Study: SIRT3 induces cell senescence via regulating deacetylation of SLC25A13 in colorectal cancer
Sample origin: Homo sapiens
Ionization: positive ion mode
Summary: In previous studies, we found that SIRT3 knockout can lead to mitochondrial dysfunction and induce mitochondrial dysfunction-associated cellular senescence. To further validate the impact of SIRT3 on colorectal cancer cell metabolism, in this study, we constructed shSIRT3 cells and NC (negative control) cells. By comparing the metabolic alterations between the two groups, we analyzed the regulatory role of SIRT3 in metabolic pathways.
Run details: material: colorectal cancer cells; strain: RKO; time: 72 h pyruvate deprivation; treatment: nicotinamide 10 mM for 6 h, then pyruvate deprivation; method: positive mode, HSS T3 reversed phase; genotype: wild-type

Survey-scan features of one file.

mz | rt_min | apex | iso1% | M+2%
212.838 | 1.54 | 6.1e5 | - | -
632.590 | 1.54 | 5.6e5 | - | -
414.733 | 1.54 | 4.5e5 | - | -
156.877 | 1.54 | 3.9e5 | - | -
532.648 | 1.54 | 3.8e5 | - | -
634.587 | 1.54 | 3.7e5 | - | -
372.903 | 1.54 | 3.7e5 | - | -
163.115 | 1.54 | 3.5e5 | - | -
552.603 | 1.54 | 3.3e5 | - | -
156.076 | 1.55 | 4.0e6 | - | -
208.981 | 1.55 | 2.6e6 | - | -
230.963 | 1.55 | 1.7e6 | - | -
147.112 | 1.55 | 1.6e6 | - | -
316.822 | 1.55 | 1.3e6 | - | -
252.945 | 1.55 | 1.1e6 | - | -
376.778 | 1.55 | 1.0e6 | - | -
374.781 | 1.55 | 7.5e5 | - | -
122.081 | 1.55 | 6.7e5 | - | -
356.775 | 1.55 | 5.7e5 | - | -
630.593 | 1.55 | 4.1e5 | - | -
332.796 | 1.55 | 3.6e5 | - | -
296.064 | 1.55 | 3.2e5 | - | -
318.819 | 1.57 | 1.5e6 | - | -
219.026 | 1.57 | 7.8e5 | - | -
155.042 | 1.57 | 7.2e5 | - | -
133.060 | 1.57 | 6.3e5 | - | -
472.692 | 1.57 | 5.2e5 | - | -
576.676 | 1.57 | 4.4e5 | - | -
265.930 | 1.57 | 4.3e5 | - | -
530.650 | 1.57 | 4.3e5 | - | -
105.073 | 1.57 | 3.7e5 | - | -
392.752 | 1.57 | 3.4e5 | - | -
180.003 | 1.57 | 3.3e5 | - | -
260.861 | 1.58 | 1.7e6 | - | -
164.008 | 1.58 | 1.6e6 | - | -
128.031 | 1.58 | 6.9e5 | - | -
134.044 | 1.58 | 6.7e5 | - | -
400.804 | 1.58 | 6.3e5 | - | -
175.057 | 1.58 | 6.0e5 | - | -
518.718 | 1.58 | 5.9e5 | - | -
344.843 | 1.58 | 5.7e5 | - | -
182.042 | 1.58 | 5.0e5 | - | -
104.111 | 1.58 | 4.4e5 | - | -
570.638 | 1.58 | 4.2e5 | - | -
460.759 | 1.58 | 4.2e5 | - | -
496.736 | 1.58 | 4.1e5 | - | -
516.721 | 1.58 | 3.9e5 | - | -
358.820 | 1.58 | 3.4e5 | - | -
480.744 | 1.58 | 3.4e5 | - | -
143.987 | 1.59 | 4.2e5 | - | -
458.762 | 1.59 | 3.8e5 | - | -
315.079 | 1.61 | 7.1e5 | - | -
305.948 | 1.61 | 6.6e5 | - | -
274.838 | 1.61 | 6.3e5 | - | -
436.781 | 1.61 | 5.3e5 | - | -
378.822 | 1.61 | 4.7e5 | - | -
438.778 | 1.61 | 4.6e5 | - | -
178.008 | 1.61 | 3.9e5 | - | -
177.024 | 1.61 | 3.7e5 | - | -
330.071 | 1.61 | 3.3e5 | - | -
142.026 | 1.62 | 1.9e6 | - | -
148.003 | 1.62 | 5.4e5 | - | -
104.103 | 1.62 | 3.7e5 | - | -
380.819 | 1.62 | 3.3e5 | - | -
164.029 | 1.65 | 3.7e6 | - | -
284.887 | 1.65 | 1.2e6 | - | -
260.026 | 1.65 | 4.3e5 | - | -
341.945 | 1.65 | 4.3e5 | - | -
336.838 | 1.65 | 3.6e5 | - | -
283.966 | 1.65 | 3.5e5 | - | -
498.780 | 1.65 | 3.4e5 | - | -
320.864 | 1.67 | 2.1e6 | - | -
283.987 | 1.67 | 7.2e5 | - | -
360.045 | 1.67 | 3.9e5 | - | -
190.971 | 1.68 | 8.9e5 | - | -
278.879 | 1.68 | 7.6e5 | - | -
322.861 | 1.68 | 6.8e5 | - | -
212.953 | 1.68 | 6.5e5 | - | -
116.995 | 1.68 | 6.3e5 | - | -
172.976 | 1.68 | 4.4e5 | - | -
462.804 | 1.68 | 3.2e5 | - | -
382.864 | 1.70 | 2.0e6 | - | -
240.924 | 1.70 | 1.4e6 | - | -
404.846 | 1.70 | 7.2e5 | - | -
502.822 | 1.70 | 6.5e5 | - | -
440.822 | 1.70 | 3.5e5 | - | -
398.838 | 1.70 | 3.3e5 | - | -
360.882 | 1.71 | 6.0e5 | - | -
168.989 | 1.71 | 5.6e5 | - | -
309.136 | 1.71 | 4.2e5 | - | -
196.960 | 1.73 | 5.8e5 | - | -
100.988 | 1.73 | 4.9e5 | - | -
402.976 | 1.73 | 3.6e5 | - | -
211.104 | 1.74 | 8.0e5 | - | -
119.085 | 1.75 | 5.1e5 | - | -
261.036 | 1.75 | 3.5e5 | - | -
249.154 | 1.75 | 3.4e5 | - | -
124.039 | 1.77 | 1.7e6 | - | -
163.059 | 1.78 | 4.4e5 | - | -
113.023 | 1.80 | 8.9e5 | - | -
